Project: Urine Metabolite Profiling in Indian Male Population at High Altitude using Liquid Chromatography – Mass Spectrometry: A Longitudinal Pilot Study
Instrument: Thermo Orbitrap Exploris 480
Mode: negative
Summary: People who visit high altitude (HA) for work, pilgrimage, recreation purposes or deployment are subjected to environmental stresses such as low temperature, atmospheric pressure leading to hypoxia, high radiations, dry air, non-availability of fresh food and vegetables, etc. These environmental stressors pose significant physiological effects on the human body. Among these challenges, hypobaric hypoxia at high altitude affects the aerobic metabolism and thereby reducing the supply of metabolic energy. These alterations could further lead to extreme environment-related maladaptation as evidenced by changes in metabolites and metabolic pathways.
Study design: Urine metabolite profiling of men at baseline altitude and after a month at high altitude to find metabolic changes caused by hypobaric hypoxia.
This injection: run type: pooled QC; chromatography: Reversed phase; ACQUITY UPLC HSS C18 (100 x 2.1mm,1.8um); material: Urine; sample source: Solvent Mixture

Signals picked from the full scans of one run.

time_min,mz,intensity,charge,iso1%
6.76,441.1383,5.9e6,-,-
6.76,437.1434,5.8e6,-,-
6.76,447.0912,5.4e6,-,-
6.76,277.1645,3.8e6,-,-
6.76,799.2999,3.4e6,-,-
6.76,218.9782,3.2e6,-,-
6.76,947.4450,3.1e6,-,-
6.76,411.1279,2.9e6,-,-
6.76,322.1317,2.7e6,-,-
6.76,627.1362,2.7e6,-,-
6.76,393.0632,2.6e6,-,-
6.76,474.2044,2.3e6,-,-
6.76,771.3417,2.3e6,-,-
6.78,364.1022,1.6e7,-,-
6.78,697.3530,1.5e7,1,39
6.78,475.2166,1.3e7,1,30
6.78,276.0864,1.2e7,-,-
6.78,229.0348,1.1e7,2,21
6.78,145.0614,9.7e6,-,-
6.78,427.1227,9.2e6,-,-
6.78,653.3261,8.0e6,-,-
6.78,531.2790,7.8e6,-,-
6.78,515.2043,7.8e6,-,-
6.78,643.3058,7.6e6,-,-
6.78,226.0170,7.1e6,-,-
6.78,629.2902,6.9e6,-,-
6.78,251.1390,6.6e6,-,-
6.78,226.3874,5.9e6,-,-
6.78,137.0240,5.8e6,-,-
6.78,489.2320,5.6e6,-,-
6.78,341.1226,4.7e6,-,-
6.78,487.1803,1.9e6,-,-
6.80,308.0333,9.7e6,-,-
6.80,457.1701,8.0e6,-,-
6.80,268.1182,7.5e6,-,-
6.80,631.3422,6.3e6,-,-
6.80,291.0898,5.9e6,-,-
6.80,306.1369,5.8e6,-,-
6.80,715.3632,5.8e6,-,-
6.80,657.3579,5.3e6,-,-
6.80,316.1210,4.6e6,-,-
6.80,361.0948,4.4e6,-,-
6.80,545.2582,4.0e6,-,-
6.80,681.3573,3.6e6,-,-
6.80,222.9731,3.3e6,-,-
6.80,393.2376,3.1e6,-,-
6.80,517.2270,2.7e6,-,-
6.80,305.1255,2.6e6,-,-
6.80,497.2007,2.6e6,-,-
6.81,507.1884,7.3e6,-,-
6.81,387.0740,6.2e6,-,-
6.81,595.2485,6.1e6,-,-
6.81,369.2267,4.4e6,-,-
6.81,374.1441,3.0e6,-,-
6.81,315.1072,2.7e6,-,-
6.81,549.2898,2.6e6,-,-
6.81,338.1595,2.3e6,-,-
6.81,469.1699,2.1e6,-,-
6.81,813.3161,2.1e6,-,-
6.83,279.1339,1.6e7,-,-
6.83,153.0916,1.5e7,1,12
6.83,385.1124,1.5e7,1,22
6.83,295.1287,8.4e6,-,-
6.83,811.4198,6.2e6,-,-
6.83,411.1101,4.7e6,-,-
6.83,463.2165,4.3e6,-,-
6.83,787.2999,2.6e6,-,-
6.83,312.1805,2.2e6,-,-
6.83,927.4397,2.2e6,-,-
6.83,513.2685,1.9e6,-,-
6.85,229.0166,1.3e7,-,-
6.85,827.3310,9.7e6,-,-
6.85,370.1314,9.3e6,-,-
6.85,386.1263,8.1e6,-,-
6.85,179.0706,7.2e6,-,-
6.85,281.0689,6.8e6,-,-
6.85,871.3572,6.3e6,-,-
6.85,785.3210,6.2e6,-,-
6.85,825.3341,6.2e6,-,-
6.85,259.1177,6.2e6,-,-
6.85,867.3618,5.5e6,-,-
6.85,449.2373,5.0e6,-,-
6.85,817.3467,4.9e6,-,-
6.85,360.1583,4.5e6,-,-
6.85,515.1505,4.4e6,-,-
6.85,883.3577,3.6e6,-,-
6.85,823.2992,3.5e6,-,-
6.85,815.3318,3.2e6,-,-
6.85,869.3423,3.1e6,-,-
6.85,428.1731,3.0e6,-,-
6.85,357.1362,2.8e6,-,-
6.85,528.1161,2.8e6,-,-
6.87,194.0451,8.2e6,-,-
6.87,396.1107,7.9e6,-,-
6.87,261.0427,6.1e6,-,-
6.87,343.0842,5.2e6,-,-
6.87,489.1958,4.5e6,-,-
6.87,841.3103,4.4e6,-,-
6.87,228.1232,4.3e6,-,-
6.87,247.0272,3.8e6,-,-
6.87,282.1336,3.7e6,-,-
6.87,419.2270,3.7e6,-,-
6.87,869.3773,3.6e6,-,-
6.87,801.3153,3.2e6,-,-
6.87,261.0063,3.1e6,-,-
6.87,825.3146,3.1e6,-,-
6.87,885.3727,3.0e6,-,-
6.87,215.0916,2.9e6,-,-
6.87,381.1539,2.0e6,-,-
6.88,243.0322,1.7e7,-,-
6.88,217.0167,1.5e7,-,-
6.88,206.0814,1.3e7,-,-
6.88,447.2217,1.3e7,-,-
6.88,391.1593,1.1e7,1,17
6.88,532.1837,9.9e6,-,-
6.88,459.1853,9.4e6,1,29
6.88,290.9991,8.0e6,-,-
6.88,149.0603,7.7e6,-,-
6.88,320.1525,7.7e6,-,-
6.88,349.0584,6.9e6,-,-
6.88,309.1004,6.3e6,-,-
6.88,419.1906,5.2e6,-,-
6.88,441.1207,4.6e6,-,-
6.88,289.1645,3.1e6,-,-
6.88,407.2269,2.1e6,-,-
6.88,541.2272,2.1e6,-,-
6.88,389.1708,1.9e6,-,-
6.90,363.2009,1.3e7,1,22
6.90,373.1852,9.7e6,-,-
6.90,537.2319,7.1e6,-,-
6.90,543.2796,6.4e6,-,-
6.90,289.0741,4.0e6,-,-
6.90,413.1437,3.8e6,-,-
6.90,471.1853,3.2e6,-,-
6.90,420.1681,2.9e6,-,-
6.92,375.2008,1.4e7,1,19
6.92,665.2063,1.2e7,-,-
6.92,429.1933,1.2e7,-,-
6.92,317.0688,1.1e7,-,-
6.92,295.1175,8.5e6,-,-
6.92,291.0897,6.7e6,-,-
6.92,231.0323,6.1e6,-,-
6.92,224.0609,6.0e6,-,-
6.92,281.1496,4.8e6,-,-
6.92,701.2638,4.7e6,-,-
6.92,185.1176,3.3e6,-,-
6.92,527.2840,3.2e6,-,-
6.92,341.1591,2.8e6,-,-
6.92,223.0967,1.9e6,-,-
6.93,423.1103,1.1e7,-,-
6.93,556.1552,1.0e7,-,-
6.93,881.3774,9.3e6,-,-
6.93,398.1262,8.4e6,-,-
6.93,357.1904,7.1e6,-,-
6.93,473.2009,7.1e6,-,-
6.93,767.3105,6.3e6,1,28
6.93,250.0567,5.7e6,-,-
6.93,435.1854,5.2e6,-,-
6.93,303.1437,4.3e6,-,-
6.93,368.1156,4.0e6,-,-
6.93,377.1437,3.9e6,-,-
6.93,388.1420,3.7e6,-,-
6.93,293.1056,3.2e6,-,-
6.93,519.2426,3.0e6,-,-
6.93,487.1607,2.7e6,-,-
6.93,585.1625,2.2e6,-,-
6.95,741.2586,1.1e7,-,-
6.95,203.1281,1.1e7,-,-
6.95,162.0224,7.7e6,-,-
6.95,273.1332,6.4e6,-,-
6.95,414.1212,5.5e6,-,-
6.95,238.0765,5.2e6,-,-
6.95,943.4145,4.1e6,-,-
6.95,582.1993,4.0e6,-,-
6.95,364.0482,4.0e6,-,-
6.95,548.3055,3.9e6,-,-
6.95,969.4660,3.5e6,1,52
6.95,368.0793,2.7e6,-,-
6.95,448.2251,2.5e6,-,-
6.95,602.2253,2.5e6,-,-
6.95,303.2165,2.4e6,-,-
6.95,388.2042,2.2e6,-,-
6.97,855.3985,1.6e7,-,-
6.97,155.1072,1.5e7,-,-
6.97,285.1332,1.3e7,1,20
6.97,371.1331,9.5e6,-,-
6.97,813.3519,9.2e6,-,-
6.97,309.0394,7.9e6,-,-
6.97,355.1384,6.9e6,-,-
6.97,163.0758,6.1e6,-,-
6.97,381.1362,5.4e6,-,-
6.97,349.1489,4.2e6,-,-
6.97,293.1015,3.9e6,-,-
6.97,789.3158,3.0e6,-,-
6.97,290.1050,2.8e6,-,-
6.97,773.3569,2.3e6,-,-
6.97,181.0863,1.9e6,-,-
6.98,309.0967,1.1e7,-,-
6.98,867.3624,1.0e7,1,44
6.98,425.1437,9.9e6,-,-
6.98,462.1752,8.3e6,-,-
6.98,483.2581,6.4e6,-,-
6.98,551.2113,3.4e6,-,-
6.98,335.1699,2.5e6,-,-
6.98,860.3975,2.5e6,-,-
6.98,953.4701,2.1e6,-,-
7.00,525.2684,1.5e7,1,33
7.00,748.3523,6.0e6,1,39
7.00,263.9728,5.8e6,-,-
7.00,861.4094,5.5e6,-,-
7.00,535.3103,3.4e6,-,-
7.00,229.1072,3.2e6,-,-
7.00,421.1256,3.1e6,-,-
7.00,221.0811,3.0e6,-,-
7.00,409.0946,2.9e6,-,-
7.00,309.1331,2.9e6,-,-
7.00,354.1907,2.6e6,-,-
7.00,317.1957,2.0e6,-,-
7.02,742.3993,1.2e7,-,-
7.02,325.1281,1.1e7,-,-
7.02,355.1021,8.3e6,-,-
7.02,404.1625,6.9e6,-,-
7.02,284.1492,5.6e6,-,-
7.02,873.3730,5.6e6,-,-
7.02,865.4045,5.1e6,-,-
7.02,297.1332,5.1e6,-,-
7.02,521.2584,4.8e6,-,-
7.02,443.1729,4.7e6,-,-
7.02,568.2410,4.4e6,-,-
7.02,547.2740,3.7e6,-,-
7.02,156.1105,2.7e6,-,-
7.02,763.2819,2.7e6,-,-
7.03,391.1957,1.7e7,1,20
7.03,635.2530,1.5e7,1,32
7.03,281.1019,1.3e7,-,-
7.03,975.4758,1.1e7,-,-
7.03,509.2736,8.6e6,-,-
7.03,859.3934,7.8e6,-,-
7.03,287.0583,7.2e6,-,-
7.03,327.0895,7.0e6,-,-
7.03,571.1470,6.0e6,1,45
7.03,318.1366,5.4e6,-,-
7.03,338.0693,5.2e6,-,-
7.03,345.0635,4.4e6,-,-
7.03,421.2426,4.4e6,-,-
7.03,271.0635,4.4e6,-,-
7.03,354.1365,4.2e6,-,-
7.03,193.0499,3.9e6,-,-
7.03,745.3266,3.7e6,-,-
7.03,141.0916,3.6e6,-,-
7.03,359.0792,3.6e6,-,-
7.03,315.1437,3.1e6,-,-
7.03,359.2060,2.9e6,-,-
7.03,743.3100,2.7e6,-,-
7.03,823.3936,2.5e6,-,-
7.03,358.1315,2.2e6,-,-
7.05,357.1540,1.4e7,-,-
7.05,459.1490,1.1e7,-,-
7.05,218.0814,9.3e6,-,-
7.05,271.1177,8.9e6,-,-
7.05,857.3782,8.6e6,-,-
7.05,409.1486,8.5e6,-,-
7.05,267.0898,7.6e6,-,-
7.05,319.0481,5.2e6,-,-
7.05,518.2586,4.1e6,-,-
7.05,281.0114,3.6e6,-,-
7.05,369.1539,3.2e6,-,-
7.05,967.4499,2.9e6,-,-
7.05,863.4245,2.6e6,-,-
7.05,847.3930,2.5e6,-,-
7.05,862.4123,2.5e6,-,-
7.05,387.2372,2.5e6,-,-
7.05,965.4345,2.0e6,-,-
7.07,441.1747,1.5e7,1,24
7.07,372.1471,9.0e6,-,-
7.07,253.1435,8.8e6,-,-
7.07,415.1593,6.6e6,-,-
7.07,255.1591,6.1e6,-,-
7.07,449.1072,6.0e6,-,-
7.07,228.0657,5.9e6,-,-
7.07,401.2164,5.7e6,-,-
7.07,353.1228,5.0e6,-,-
7.07,270.0794,4.7e6,-,-
7.07,915.4557,4.5e6,1,50
7.07,302.1055,4.4e6,-,-
7.07,369.1903,3.5e6,-,-
7.07,223.0062,3.4e6,-,-
7.07,821.3778,2.9e6,-,-
7.07,515.2841,2.9e6,-,-
7.07,747.3415,2.6e6,-,-
7.07,311.1124,2.5e6,-,-
7.08,287.1489,1.3e7,-,-
7.08,475.1954,1.3e7,1,21
7.08,161.0602,1.1e7,-,-
7.08,403.1956,1.0e7,1,27
7.08,655.2219,9.9e6,-,-
7.08,819.3414,8.3e6,-,-
7.08,391.1594,8.1e6,-,-
7.08,799.3730,7.2e6,-,-
7.08,299.1489,6.8e6,-,-
7.08,349.1853,3.9e6,-,-
7.08,374.1627,3.9e6,-,-
7.08,263.1279,3.2e6,-,-
7.08,397.1852,2.3e6,-,-
7.08,698.3732,2.1e6,-,-
7.10,165.0914,1.1e7,-,-
7.10,705.2950,1.0e7,-,-
7.10,775.3365,9.0e6,-,-
7.10,725.2636,8.4e6,-,-
7.10,652.2773,7.8e6,-,-
7.10,375.0739,5.9e6,-,-
7.10,869.4143,5.5e6,-,-
7.10,293.1496,5.4e6,-,-
7.10,323.1123,3.9e6,-,-
7.10,469.1696,3.2e6,-,-
7.10,230.1388,2.8e6,-,-
7.10,525.2323,2.5e6,-,-
7.12,327.1073,1.6e7,-,-
7.12,389.2164,9.5e6,1,18
7.12,211.0967,8.8e6,-,-
7.12,371.1696,7.8e6,-,-
7.12,731.2563,7.1e6,-,-
7.12,501.2322,6.2e6,1,24
7.12,729.2958,5.5e6,-,-
7.12,285.0428,5.0e6,-,-
7.12,727.2795,4.0e6,-,-
7.12,801.3526,2.4e6,-,-
7.13,239.0915,1.6e7,-,-
7.13,463.2531,1.2e7,-,-
7.13,266.0845,1.2e7,-,-
7.13,773.3021,7.0e6,-,-
7.13,437.1435,6.8e6,-,-
7.13,817.3846,6.8e6,1,51
7.13,167.1070,5.9e6,-,-
7.13,346.1315,5.7e6,-,-
7.13,301.2009,4.3e6,-,-
7.13,499.2165,2.8e6,-,-
7.13,569.1313,2.8e6,-,-
7.13,567.1156,2.6e6,-,-
7.13,455.1541,2.5e6,-,-
7.13,131.0346,2.4e6,-,-
7.13,773.3211,2.2e6,-,-
7.13,349.0914,2.1e6,-,-
7.13,873.4082,2.0e6,-,-
7.13,486.2408,1.9e6,-,-
7.15,359.1333,1.6e7,1,15
7.15,553.1364,1.3e7,1,29
7.15,377.2165,1.2e7,1,21
7.15,397.1124,1.2e7,-,-
7.15,319.1386,1.1e7,-,-
7.15,359.1696,1.1e7,-,-
7.15,274.1107,9.2e6,-,-
7.15,533.2946,7.6e6,-,-
7.15,339.1434,6.0e6,-,-
7.15,285.1332,5.8e6,-,-
7.15,815.3682,4.4e6,-,-
7.15,624.3364,4.1e6,-,-
7.15,725.2821,4.0e6,-,-
7.15,473.2373,3.9e6,-,-
7.15,282.9906,3.0e6,-,-
7.15,287.1852,2.4e6,-,-
7.15,360.1471,2.3e6,-,-
7.17,257.1384,1.5e7,-,-
7.17,311.1488,1.4e7,-,-
7.17,471.2217,1.0e7,1,36
7.17,295.1651,9.8e6,-,-
7.17,503.2478,8.0e6,1,30
7.17,381.1362,7.6e6,-,-
7.17,246.0738,5.6e6,-,-
7.17,527.2843,5.1e6,-,-
7.17,301.1645,4.5e6,-,-
7.17,399.2007,4.0e6,-,-
7.17,358.1315,2.7e6,-,-
7.17,683.1985,2.1e6,-,-
7.19,269.1383,1.6e7,-,-
7.19,723.2664,1.4e7,-,-
7.19,283.1651,1.4e7,-,-
7.19,525.2685,1.1e7,1,46
7.19,309.1444,1.0e7,-,-
7.19,631.2040,5.6e6,-,-
7.19,675.2302,5.5e6,-,-
7.19,643.3676,5.3e6,-,-
7.19,629.1887,4.8e6,-,-
7.19,673.2150,4.7e6,-,-
7.19,913.4399,3.9e6,-,-
7.19,715.2618,3.6e6,-,-
7.19,289.1645,3.5e6,-,-
7.19,367.1747,3.3e6,-,-
7.19,255.9233,2.8e6,-,-
7.19,583.1470,2.8e6,-,-
7.19,703.2608,2.6e6,-,-
7.20,749.3029,1.1e7,-,-
7.20,373.1488,8.7e6,-,-
7.20,523.2526,8.0e6,-,-
7.20,751.3152,7.6e6,-,-
7.20,295.1540,6.8e6,-,-
7.20,640.3314,6.2e6,-,-
7.20,148.0524,6.2e6,-,-
7.20,244.0318,6.1e6,-,-
7.20,483.2579,5.6e6,-,-
